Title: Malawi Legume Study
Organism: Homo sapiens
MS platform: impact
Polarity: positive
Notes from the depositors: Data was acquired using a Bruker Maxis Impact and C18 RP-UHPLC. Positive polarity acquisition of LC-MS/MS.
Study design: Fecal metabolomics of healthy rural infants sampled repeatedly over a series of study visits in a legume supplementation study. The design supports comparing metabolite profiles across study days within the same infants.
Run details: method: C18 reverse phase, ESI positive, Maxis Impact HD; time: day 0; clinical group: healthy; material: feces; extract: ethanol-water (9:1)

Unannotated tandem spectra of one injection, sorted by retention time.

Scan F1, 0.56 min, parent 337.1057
97.029 <0.08>
133.061 <0.07>
136.040 <0.08>
136.054 <0.08>
159.087 <0.12>
170.105 <0.08>
191.045 <0.09>
215.055 <0.07>
224.998 <0.07>
238.860 <0.07>
244.951 <0.07>
273.147 <0.09>
278.929 <0.08>
280.970 <0.08>
294.011 <0.07>
304.005 <0.06>
328.010 <0.10>
337.107 <1.00>

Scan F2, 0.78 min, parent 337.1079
86.098 <0.53>
140.065 <0.51>
154.943 <0.53>
201.124 <0.47>
212.915 <0.47>
221.028 <0.67>
246.023 <0.62>
246.995 <0.49>
252.083 <0.71>
261.875 <0.49>
266.032 <0.60>
275.051 <1.00>
281.073 <0.58>
296.913 <0.56>
305.054 <0.51>
330.207 <0.53>
331.203 <0.56>
332.998 <0.60>

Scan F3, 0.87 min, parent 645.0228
116.004 <0.60>
268.018 <0.69>
270.997 <0.74>
317.673 <0.50>
390.899 <0.71>
393.959 <0.52>
403.865 <1.00>
429.765 <0.57>
449.851 <0.60>
453.942 <0.67>
471.845 <0.57>
514.997 <0.76>
519.459 <1.00>
547.691 <0.52>
581.027 <0.81>
595.582 <0.60>
595.933 <0.62>
624.993 <0.57>

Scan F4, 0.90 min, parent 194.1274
74.932 <0.46>
84.959 <0.46>
107.059 <0.31>
110.071 <0.58>
131.020 <0.83>
135.044 <1.00>
151.018 <0.50>
152.967 <0.50>
165.975 <0.46>
167.991 <0.48>
170.977 <0.69>
172.979 <0.52>
188.940 <0.42>
188.979 <0.56>

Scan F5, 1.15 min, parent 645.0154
215.026 <0.29>
223.015 <0.31>
226.927 <0.24>
325.998 <0.24>
334.929 <0.25>
414.840 <0.25>
430.976 <0.28>
445.460 <0.25>
472.865 <0.23>
478.193 <0.33>
506.674 <0.33>
507.898 <0.38>
541.154 <0.25>
562.428 <0.23>
566.436 <0.29>
624.007 <0.27>
637.742 <0.33>
645.023 <1.00>

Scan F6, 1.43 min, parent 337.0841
98.976 <0.75>
140.063 <1.00>
155.001 <0.64>
165.022 <0.67>
204.889 <0.64>
213.044 <0.58>
218.996 <0.67>
221.020 <0.75>
230.900 <0.56>
237.039 <0.56>
246.923 <0.61>
261.037 <0.53>
262.035 <0.56>
272.011 <0.61>
273.003 <0.58>
296.093 <0.86>
313.804 <0.72>
328.925 <0.78>

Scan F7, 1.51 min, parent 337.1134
91.053 <0.51>
201.008 <0.35>
211.934 <0.52>
213.066 <0.45>
217.868 <0.55>
238.871 <0.45>
247.966 <0.49>
251.094 <0.35>
261.984 <0.42>
262.899 <0.62>
264.105 <0.42>
300.992 <0.32>
312.195 <0.32>
314.211 <0.40>
315.962 <0.34>
317.191 <0.42>
331.224 <1.00>
335.219 <0.38>

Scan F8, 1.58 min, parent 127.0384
84.959 <0.33>
102.972 <0.27>
122.972 <0.06>
127.041 <1.00>

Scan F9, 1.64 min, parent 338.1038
75.045 <0.25>
120.079 <0.23>
129.102 <0.31>
133.054 <0.23>
172.081 <0.37>
189.968 <0.28>
192.877 <0.20>
235.949 <0.42>
241.095 <0.29>
248.967 <0.28>
261.020 <0.35>
271.932 <0.24>
282.912 <0.30>
284.976 <0.20>
292.197 <0.25>
307.892 <0.23>
313.063 <0.33>
338.106 <1.00>

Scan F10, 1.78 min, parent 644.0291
252.078 <0.60>
306.878 <0.69>
359.372 <0.49>
382.993 <0.56>
418.446 <0.80>
418.976 <0.80>
479.355 <0.71>
480.448 <0.62>
495.564 <0.58>
525.152 <0.93>
533.901 <0.69>
538.813 <0.64>
565.066 <0.56>
580.838 <0.51>
589.207 <0.71>
595.737 <0.71>
622.054 <0.67>
641.014 <1.00>

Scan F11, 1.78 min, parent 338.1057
84.961 <0.15>
111.925 <0.15>
145.061 <0.13>
149.010 <0.26>
189.009 <0.15>
204.936 <0.20>
229.034 <0.14>
233.081 <0.19>
265.967 <0.18>
273.041 <0.16>
289.954 <0.13>
292.909 <0.19>
308.228 <0.18>
311.021 <0.11>
321.679 <0.12>
329.662 <0.15>
338.109 <1.00>

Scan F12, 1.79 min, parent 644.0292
149.058 <0.48>
186.044 <0.62>
201.976 <0.50>
311.753 <0.71>
353.243 <0.60>
380.349 <0.67>
399.248 <0.46>
468.817 <0.46>
478.221 <0.54>
512.382 <0.50>
542.102 <1.00>
552.243 <0.65>
564.986 <0.46>
580.177 <0.48>
594.707 <0.56>
609.316 <0.52>
623.886 <0.50>
641.500 <0.46>

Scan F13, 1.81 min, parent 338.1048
133.029 <0.47>
177.009 <0.34>
184.987 <0.45>
201.045 <0.58>
209.022 <0.26>
216.002 <0.45>
219.016 <0.32>
219.152 <1.00>
233.074 <0.44>
273.871 <0.32>
292.960 <0.26>
314.999 <0.37>
317.000 <0.44>
322.951 <0.27>
331.219 <0.45>
333.012 <0.37>

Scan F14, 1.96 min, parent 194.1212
89.060 <0.41>
105.045 <0.46>
134.068 <0.46>
135.032 <0.67>
136.929 <0.46>
152.024 <0.61>
152.107 <0.63>
152.915 <0.43>
170.978 <1.00>
171.963 <0.98>
178.987 <0.46>
183.060 <0.43>
189.010 <0.37>

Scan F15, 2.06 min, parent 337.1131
192.894 <0.71>
201.012 <0.61>
206.900 <0.61>
219.019 <0.68>
223.159 <0.61>
227.061 <0.87>
229.031 <0.63>
236.234 <0.61>
258.039 <0.63>
277.094 <0.66>
287.979 <0.97>
291.995 <0.58>
295.004 <0.76>
307.950 <0.71>
313.152 <0.61>
315.881 <0.74>
321.144 <0.76>
335.160 <1.00>

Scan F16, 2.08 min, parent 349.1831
94.006 <0.10>
135.016 <0.08>
155.037 <0.08>
173.126 <0.15>
182.994 <0.11>
186.097 <0.08>
189.024 <0.10>
212.014 <0.11>
214.003 <0.10>
219.170 <0.08>
264.014 <0.12>
300.020 <0.11>
303.189 <0.08>
306.763 <0.08>
326.026 <0.09>
328.108 <0.13>
342.981 <0.09>
349.185 <1.00>

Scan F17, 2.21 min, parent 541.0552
136.074 <0.04>
156.012 <0.54>
157.020 <0.04>
158.005 <0.04>
175.139 <0.05>
225.901 <0.04>
247.929 <0.03>
270.982 <0.04>
271.032 <1.00>
272.038 <0.10>
273.018 <0.05>
314.961 <0.04>
344.998 <0.04>
415.727 <0.06>
469.799 <0.05>
473.921 <0.04>
492.577 <0.04>
521.040 <0.04>

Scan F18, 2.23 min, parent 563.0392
116.070 <0.04>
156.010 <0.09>
256.926 <0.03>
266.957 <0.03>
271.039 <0.13>
293.013 <1.00>
294.015 <0.14>
295.011 <0.07>
311.026 <0.09>
313.020 <0.05>
326.988 <0.04>
344.996 <0.04>
353.231 <0.04>
363.009 <0.07>
464.080 <0.03>
471.933 <0.05>
560.112 <0.03>
560.915 <0.05>

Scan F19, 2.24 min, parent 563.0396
201.120 <0.05>
232.867 <0.05>
271.034 <0.13>
272.038 <0.08>
273.028 <0.09>
293.015 <1.00>
294.013 <0.14>
295.014 <0.14>
311.028 <0.07>
312.024 <0.06>
363.012 <0.05>
376.904 <0.06>
417.091 <0.05>
433.529 <0.06>
458.878 <0.06>
506.986 <0.05>
532.066 <0.05>
539.953 <0.06>

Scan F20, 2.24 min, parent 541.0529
85.049 <0.08>
156.012 <0.54>
157.015 <0.08>
237.875 <0.08>
271.032 <1.00>
272.036 <0.11>
273.022 <0.12>
303.009 <0.07>
320.992 <0.05>
336.942 <0.06>
345.012 <0.08>
364.014 <0.07>
384.890 <0.05>
384.939 <0.05>
397.064 <0.05>
420.955 <0.06>
450.012 <0.06>
504.178 <0.07>

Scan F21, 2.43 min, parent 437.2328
86.096 <0.12>
140.067 <0.06>
145.067 <0.07>
258.113 <0.06>
260.977 <0.07>
305.876 <0.07>
331.208 <0.08>
343.179 <0.09>
349.968 <0.08>
360.190 <0.11>
364.724 <0.12>
366.053 <0.08>
374.860 <0.07>
393.885 <0.07>
407.112 <0.06>
430.013 <0.07>
435.676 <0.09>
437.235 <1.00>

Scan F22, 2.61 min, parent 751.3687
85.029 <0.10>
126.056 <0.23>
138.056 <1.00>
168.066 <0.24>
182.070 <0.12>
186.069 <0.13>
198.043 <0.11>
204.086 <0.50>
366.141 <0.45>
469.544 <0.11>
538.390 <0.11>
542.943 <0.13>
545.288 <0.36>
581.099 <0.11>
589.330 <0.12>
609.949 <0.11>
670.358 <0.21>
699.932 <0.13>

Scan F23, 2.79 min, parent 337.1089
86.100 <0.59>
137.131 <0.30>
163.929 <0.28>
165.124 <0.32>
174.038 <0.38>
177.103 <0.49>
185.060 <0.33>
196.946 <0.30>
229.924 <0.29>
247.129 <0.34>
282.854 <0.33>
309.972 <0.34>
313.971 <0.44>
315.021 <0.30>
317.065 <0.38>
319.142 <0.50>
325.982 <0.39>
331.209 <1.00>

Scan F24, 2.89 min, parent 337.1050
120.082 <0.05>
152.985 <0.04>
174.094 <0.05>
245.093 <0.05>
258.156 <0.04>
267.121 <0.05>
269.775 <0.04>
275.152 <0.04>
276.858 <0.06>
289.110 <0.05>
293.082 <0.04>
293.927 <0.05>
294.908 <0.05>
302.159 <0.04>
303.061 <0.07>
331.209 <0.10>
332.983 <0.04>
337.103 <1.00>

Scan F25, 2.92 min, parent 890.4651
120.082 <0.21>
165.107 <0.11>
199.109 <0.10>
200.114 <0.09>
227.105 <0.42>
230.814 <0.09>
238.122 <0.12>
333.155 <0.11>
340.183 <0.19>
389.182 <0.09>
434.213 <0.14>
457.261 <0.35>
563.996 <0.10>
631.027 <0.09>
644.593 <0.12>
676.373 <0.09>
710.411 <0.09>
890.461 <1.00>

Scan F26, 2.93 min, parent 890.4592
140.066 <0.07>
199.110 <0.16>
227.075 <0.07>
227.104 <0.18>
231.169 <0.09>
333.157 <0.08>
341.160 <0.09>
360.221 <0.07>
449.010 <0.07>
457.226 <0.10>
457.267 <0.32>
498.244 <0.11>
583.244 <0.08>
692.896 <0.07>
695.979 <0.10>
715.151 <0.09>
773.373 <0.08>
890.461 <1.00>

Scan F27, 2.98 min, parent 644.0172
337.107 <0.09>
340.768 <0.12>
406.902 <0.08>
410.456 <0.08>
432.411 <0.09>
433.933 <0.09>
435.723 <0.11>
452.306 <0.09>
466.154 <0.11>
475.966 <0.10>
492.825 <0.09>
499.105 <0.10>
520.311 <0.10>
548.997 <0.09>
553.678 <0.09>
562.662 <0.09>
578.456 <0.12>
644.011 <1.00>

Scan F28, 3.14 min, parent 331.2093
95.085 <0.07>
118.923 <0.06>
123.117 <0.07>
129.100 <0.08>
130.058 <0.08>
149.061 <0.19>
159.996 <0.10>
163.086 <0.07>
227.175 <0.08>
256.166 <0.08>
280.973 <0.07>
285.100 <0.07>
289.079 <0.09>
294.117 <0.06>
296.203 <0.06>
307.223 <0.06>
329.178 <0.06>
331.206 <1.00>

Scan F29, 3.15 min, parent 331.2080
149.060 <0.14>
159.092 <0.04>
171.020 <0.04>
172.898 <0.04>
174.097 <0.06>
201.009 <0.04>
219.089 <0.05>
243.189 <0.05>
248.901 <0.06>
254.953 <0.06>
257.050 <0.04>
261.915 <0.04>
276.177 <0.06>
277.305 <0.04>
310.044 <0.05>
311.303 <0.04>
329.187 <0.14>
331.210 <1.00>

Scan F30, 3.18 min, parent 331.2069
135.117 <0.07>
140.984 <0.07>
149.058 <0.12>
174.083 <0.08>
195.091 <0.07>
212.093 <0.08>
227.038 <0.08>
236.959 <0.09>
244.021 <0.09>
247.032 <0.09>
266.903 <0.09>
294.689 <0.08>
297.045 <0.11>
297.162 <0.08>
301.766 <0.14>
306.899 <0.08>
329.194 <0.10>
331.208 <1.00>

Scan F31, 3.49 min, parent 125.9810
83.940 <0.09>
84.047 <0.06>
84.961 <1.00>
85.967 <0.12>
102.941 <0.05>
111.995 <0.11>
120.978 <0.10>

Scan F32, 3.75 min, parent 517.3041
126.022 <0.15>
133.105 <0.14>
183.117 <0.14>
185.133 <0.15>
187.144 <0.17>
199.149 <0.18>
208.063 <0.19>
209.134 <0.14>
213.164 <0.13>
227.143 <0.18>
227.178 <0.14>
319.245 <0.27>
337.254 <0.34>
462.265 <1.00>
463.267 <0.55>
464.269 <0.15>
480.278 <0.36>
481.282 <0.17>

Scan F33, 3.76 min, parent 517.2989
126.021 <0.18>
159.116 <0.12>
199.149 <0.12>
208.064 <0.16>
209.129 <0.10>
213.163 <0.14>
227.142 <0.15>
227.181 <0.13>
241.193 <0.09>
319.239 <0.09>
337.250 <0.29>
338.259 <0.10>
462.268 <1.00>
463.270 <0.29>
464.267 <0.11>
480.278 <0.36>
481.282 <0.09>
498.289 <0.14>

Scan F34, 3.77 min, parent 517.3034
126.021 <0.21>
171.121 <0.06>
185.131 <0.07>
199.145 <0.07>
208.061 <0.06>
209.133 <0.11>
213.166 <0.09>
227.134 <0.07>
227.181 <0.07>
319.242 <0.11>
337.250 <0.23>
338.257 <0.14>
462.267 <1.00>
463.271 <0.28>
464.262 <0.11>
480.278 <0.37>
481.278 <0.13>
498.291 <0.08>

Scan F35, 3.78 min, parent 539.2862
148.004 <1.00>
149.006 <0.49>
249.218 <0.35>
293.155 <0.33>
374.108 <0.34>
395.255 <0.58>
407.805 <0.37>
409.139 <0.37>
412.020 <0.31>
413.265 <0.84>
477.901 <0.40>
484.243 <0.75>
486.251 <0.33>
492.070 <0.30>
502.254 <0.60>
520.270 <0.69>
521.264 <0.38>
539.279 <0.99>

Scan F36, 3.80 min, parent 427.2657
90.974 <0.06>
147.105 <0.06>
155.091 <0.06>
158.074 <0.09>
166.100 <0.06>
178.931 <0.05>
182.998 <0.05>
235.164 <0.05>
332.880 <0.07>
333.140 <0.06>
353.028 <0.06>
378.125 <0.06>
381.017 <0.09>
387.135 <0.06>
392.891 <0.06>
409.280 <0.06>
425.327 <0.06>
427.266 <1.00>

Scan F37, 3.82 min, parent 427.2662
103.038 <0.09>
152.987 <0.13>
196.898 <0.09>
201.050 <0.09>
221.120 <0.10>
248.107 <0.12>
255.141 <0.13>
259.111 <0.12>
272.083 <0.11>
303.130 <0.10>
319.196 <0.09>
334.670 <0.10>
386.126 <0.10>
394.723 <0.14>
403.069 <0.11>
406.102 <0.12>
425.269 <0.10>
427.263 <1.00>

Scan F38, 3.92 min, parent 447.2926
129.101 <0.07>
167.050 <0.03>
250.781 <0.04>
288.848 <0.04>
321.359 <0.04>
326.232 <0.04>
347.943 <0.03>
371.421 <0.04>
379.977 <0.04>
389.137 <0.04>
389.830 <0.04>
395.452 <0.05>
419.869 <0.04>
423.040 <0.04>
426.077 <0.05>
428.188 <0.04>
440.008 <0.04>
447.294 <1.00>

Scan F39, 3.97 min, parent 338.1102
80.953 <0.21>
117.999 <0.19>
147.100 <0.15>
151.046 <0.17>
163.088 <0.19>
203.044 <0.15>
205.066 <0.19>
218.108 <0.16>
241.107 <0.15>
265.015 <0.21>
275.060 <0.17>
280.159 <0.20>
295.875 <0.19>
296.163 <0.26>
303.119 <0.22>
326.982 <0.16>
328.173 <0.32>
338.110 <1.00>

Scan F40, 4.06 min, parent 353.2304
84.088 <0.07>
156.087 <0.07>
192.003 <0.07>
207.105 <0.08>
233.073 <0.06>
253.971 <0.07>
258.817 <0.09>
270.948 <0.07>
299.066 <0.07>
308.102 <0.08>
319.000 <0.11>
321.380 <0.09>
323.042 <0.05>
329.193 <0.07>
335.266 <0.08>
351.045 <0.07>
351.254 <0.08>
353.232 <1.00>

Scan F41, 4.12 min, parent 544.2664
122.088 <0.07>
147.126 <0.07>
362.116 <0.06>
446.111 <0.08>
496.707 <0.06>
506.792 <0.07>
511.973 <0.06>
521.454 <0.06>
521.487 <0.06>
521.521 <0.07>
522.288 <0.06>
523.261 <0.06>
525.766 <0.08>
526.261 <0.23>
527.273 <0.11>
539.257 <0.06>
541.254 <0.13>
544.269 <1.00>

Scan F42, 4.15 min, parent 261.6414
81.071 <0.58>
126.022 <0.53>
127.031 <0.72>
146.964 <0.69>
147.116 <0.61>
158.011 <0.56>
164.038 <0.67>
168.983 <0.56>
170.050 <0.94>
199.145 <0.56>
201.168 <0.58>
222.144 <0.61>
243.063 <0.69>
245.140 <1.00>
248.053 <0.69>
253.133 <0.58>
256.117 <0.64>

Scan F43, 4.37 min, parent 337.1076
119.085 <0.64>
130.075 <0.51>
157.099 <0.39>
192.139 <0.54>
192.944 <0.47>
198.975 <0.46>
212.996 <1.00>
227.086 <0.56>
232.962 <0.49>
243.026 <0.42>
243.088 <0.49>
293.991 <0.49>
298.846 <0.42>
313.914 <0.54>
318.946 <0.56>
320.168 <0.71>
321.210 <0.78>
330.915 <0.46>

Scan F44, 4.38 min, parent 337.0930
98.984 <0.60>
105.070 <0.38>
107.084 <0.62>
135.083 <0.57>
152.121 <0.67>
163.009 <0.69>
177.039 <0.55>
232.928 <0.86>
235.065 <0.45>
252.942 <0.60>
271.868 <0.60>
273.031 <0.60>
290.121 <0.69>
292.145 <0.71>
323.112 <0.55>
330.922 <1.00>
335.183 <0.69>
335.216 <0.40>

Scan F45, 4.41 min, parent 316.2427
85.028 <1.00>
111.038 <0.11>
121.064 <0.09>
144.097 <0.09>
149.060 <0.83>
150.063 <0.15>
155.141 <0.16>
171.994 <0.13>
224.106 <0.10>
244.959 <0.10>
247.105 <0.11>
251.058 <0.09>
258.175 <0.20>
265.067 <0.09>
270.155 <0.09>
276.124 <0.10>
289.117 <0.10>
292.164 <0.09>

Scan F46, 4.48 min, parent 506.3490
132.065 <0.15>
231.106 <0.11>
235.157 <0.12>
281.023 <0.11>
299.797 <0.12>
334.892 <0.10>
335.087 <0.10>
363.080 <0.10>
369.778 <0.13>
374.116 <0.11>
392.865 <0.12>
443.284 <0.16>
446.048 <0.12>
459.477 <0.10>
470.336 <0.13>
471.322 <0.12>
489.340 <0.14>
506.346 <1.00>

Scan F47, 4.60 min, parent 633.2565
190.083 <0.22>
201.136 <0.09>
225.106 <0.15>
240.122 <0.17>
241.102 <0.10>
254.110 <0.11>
255.112 <0.14>
267.114 <0.11>
272.106 <0.08>
299.142 <0.57>
327.135 <0.14>
383.330 <0.10>
417.091 <0.10>
430.170 <0.11>
459.349 <0.24>
474.054 <0.08>
577.086 <0.10>
633.257 <1.00>

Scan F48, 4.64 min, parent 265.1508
107.084 <0.19>
113.987 <0.19>
131.141 <0.15>
147.083 <0.14>
149.137 <0.14>
161.130 <0.12>
168.017 <0.23>
176.079 <0.14>
189.124 <0.13>
199.152 <0.14>
208.119 <0.19>
217.130 <0.20>
245.143 <0.29>
246.149 <0.13>
254.146 <1.00>
256.151 <0.13>
263.150 <0.13>
265.149 <0.17>

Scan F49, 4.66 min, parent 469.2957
161.135 <0.13>
163.147 <0.09>
175.152 <0.14>
201.168 <0.09>
215.182 <0.12>
321.259 <0.09>
339.267 <0.10>
340.274 <0.13>
408.257 <0.08>
414.302 <1.00>
415.301 <0.33>
432.313 <0.16>
433.281 <0.11>
444.280 <0.13>
451.288 <0.20>
452.248 <0.11>
453.245 <0.10>
462.294 <0.17>

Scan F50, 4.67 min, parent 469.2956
161.130 <0.07>
175.150 <0.06>
177.125 <0.11>
201.163 <0.07>
213.167 <0.07>
297.253 <0.06>
339.268 <0.12>
414.299 <1.00>
415.303 <0.32>
424.254 <0.08>
426.263 <0.13>
433.275 <0.06>
433.310 <0.07>
442.282 <0.06>
444.272 <0.14>
451.288 <0.07>
452.249 <0.19>
454.287 <0.09>

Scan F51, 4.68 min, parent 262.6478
120.977 <0.46>
134.015 <0.40>
147.118 <0.54>
149.137 <0.94>
150.141 <0.44>
203.188 <0.39>
213.165 <0.47>
216.973 <0.43>
217.134 <0.94>
218.121 <0.56>
226.128 <0.47>
227.183 <0.61>
242.137 <0.43>
243.213 <0.49>
244.876 <0.39>
253.839 <0.46>
254.144 <1.00>
256.141 <0.44>

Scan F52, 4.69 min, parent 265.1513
81.071 <0.40>
113.991 <0.22>
124.007 <0.19>
133.102 <0.19>
135.126 <0.29>
150.018 <0.27>
170.077 <0.22>
189.121 <0.21>
207.115 <0.18>
213.165 <0.28>
215.120 <0.20>
217.128 <0.68>
226.125 <0.17>
231.071 <0.19>
245.139 <0.51>
254.144 <1.00>
254.202 <0.18>
263.151 <0.23>

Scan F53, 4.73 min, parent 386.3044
85.030 <0.58>
107.087 <0.50>
109.101 <0.52>
137.081 <0.60>
143.085 <0.65>
165.168 <1.00>
196.898 <0.52>
205.121 <0.54>
226.264 <0.58>
273.930 <0.92>
305.231 <0.92>
317.127 <0.58>
318.896 <0.56>
320.087 <0.60>
343.014 <0.54>
347.848 <0.56>
376.754 <0.87>
379.234 <0.54>

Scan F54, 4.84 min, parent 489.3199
148.122 <0.05>
176.898 <0.05>
190.140 <0.06>
199.170 <0.05>
247.084 <0.06>
283.135 <0.07>
313.003 <0.05>
403.196 <0.05>
407.126 <0.05>
427.317 <0.16>
432.927 <0.05>
437.186 <0.05>
459.024 <0.06>
465.745 <0.05>
471.314 <0.19>
472.315 <0.05>
483.982 <0.06>
489.320 <1.00>

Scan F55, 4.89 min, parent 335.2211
81.034 <0.36>
87.935 <0.45>
112.993 <0.31>
124.118 <0.34>
125.062 <0.36>
149.012 <0.42>
200.945 <0.43>
207.948 <0.29>
245.083 <0.33>
263.164 <0.40>
268.882 <0.39>
281.072 <0.45>
291.113 <0.30>
299.148 <0.33>
330.937 <0.41>
333.158 <0.30>
333.206 <0.78>
335.223 <1.00>

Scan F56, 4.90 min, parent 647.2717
172.075 <0.10>
299.135 <0.35>
300.142 <0.22>
301.124 <0.11>
303.136 <0.09>
327.132 <0.16>
375.143 <0.09>
384.879 <0.09>
454.314 <0.09>
472.763 <0.08>
526.232 <0.09>
555.720 <0.08>
577.447 <0.08>
581.949 <0.08>
603.993 <0.10>
644.015 <0.22>
645.007 <0.08>
647.272 <1.00>

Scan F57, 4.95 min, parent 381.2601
79.054 <0.03>
93.076 <0.03>
168.980 <0.03>
175.013 <0.03>
177.123 <0.03>
240.960 <0.05>
245.016 <0.05>
262.958 <0.04>
284.001 <0.04>
291.165 <0.04>
339.066 <0.04>
359.003 <0.05>
367.036 <0.05>
370.021 <0.06>
371.183 <0.05>
379.080 <0.04>
379.253 <0.06>
381.262 <1.00>

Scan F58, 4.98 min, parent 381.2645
137.066 <0.05>
147.118 <0.05>
222.956 <0.05>
241.046 <0.05>
257.922 <0.07>
271.106 <0.05>
283.051 <0.05>
286.109 <0.05>
305.143 <0.06>
331.215 <0.14>
337.198 <0.07>
349.422 <0.06>
355.046 <0.05>
358.105 <0.06>
362.126 <0.05>
368.214 <0.05>
378.957 <0.05>
381.262 <1.00>

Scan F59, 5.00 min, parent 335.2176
119.049 <0.15>
136.010 <0.19>
145.066 <0.13>
150.827 <0.19>
191.108 <0.13>
195.096 <0.18>
213.080 <0.18>
217.085 <0.15>
222.951 <0.18>
238.908 <0.19>
242.951 <0.14>
258.113 <0.14>
283.039 <0.14>
292.084 <0.18>
313.203 <0.23>
329.175 <0.15>
333.215 <0.18>
335.217 <1.00>

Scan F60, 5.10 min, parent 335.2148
97.105 <0.83>
109.030 <0.67>
109.106 <0.72>
123.045 <0.61>
131.084 <0.81>
149.061 <0.58>
154.930 <0.72>
170.996 <0.58>
173.037 <1.00>
174.941 <0.61>
197.124 <0.58>
232.970 <0.72>
267.037 <0.97>
272.285 <0.75>
272.887 <0.78>
290.279 <0.81>
304.914 <0.64>
